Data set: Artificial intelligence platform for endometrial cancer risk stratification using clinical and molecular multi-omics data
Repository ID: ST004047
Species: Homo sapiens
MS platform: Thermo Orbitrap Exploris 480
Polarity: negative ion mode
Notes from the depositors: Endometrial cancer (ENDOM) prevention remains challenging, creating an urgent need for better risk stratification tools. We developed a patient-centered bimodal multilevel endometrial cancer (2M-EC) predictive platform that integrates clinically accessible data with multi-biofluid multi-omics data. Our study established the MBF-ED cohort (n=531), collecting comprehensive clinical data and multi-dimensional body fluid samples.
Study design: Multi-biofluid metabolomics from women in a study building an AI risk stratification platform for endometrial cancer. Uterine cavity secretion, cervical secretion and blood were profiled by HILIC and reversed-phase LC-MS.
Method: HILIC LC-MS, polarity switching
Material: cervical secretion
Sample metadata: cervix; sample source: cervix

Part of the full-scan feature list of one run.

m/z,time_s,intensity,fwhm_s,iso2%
209.080,349,1.1e5,4,-
187.098,349,1.7e6,5,-
378.105,349,9.1e5,6,-
114.020,349,4.4e5,11,-
429.211,349,1.7e5,5,-
202.084,349,1.4e5,6,-
223.020,349,1.3e5,27,-
118.927,349,1.2e5,32,-
410.988,349,1.2e5,20,-
125.097,349,1.1e5,4,-
117.929,350,4.0e5,32,-
146.966,350,2.7e5,35,-
235.076,350,2.1e5,5,-
311.169,350,1.3e5,7,-
326.118,350,1.2e5,6,-
241.012,351,2.3e5,6,-
388.110,351,2.1e5,7,-
403.000,351,1.1e5,27,-
265.148,351,1.1e5,44,-
469.242,351,1.7e6,6,4
321.083,351,1.2e6,5,-
73.030,351,5.2e5,5,-
572.115,351,4.7e5,5,-
305.023,351,2.6e5,32,-
387.026,351,2.5e5,29,-
337.078,351,1.4e5,9,-
114.934,352,2.0e5,31,-
598.369,353,5.9e5,7,-
117.929,353,4.1e5,3,-
595.142,353,2.6e5,5,-
546.298,353,1.4e5,5,-
265.086,353,1.4e5,5,-
192.912,353,1.3e5,17,-
194.906,354,2.2e6,24,-
312.002,354,6.9e5,5,-
195.906,354,3.8e5,21,-
293.115,354,2.9e5,5,-
394.005,354,1.9e5,4,-
247.014,354,1.5e5,4,-
167.021,354,1.2e5,4,-
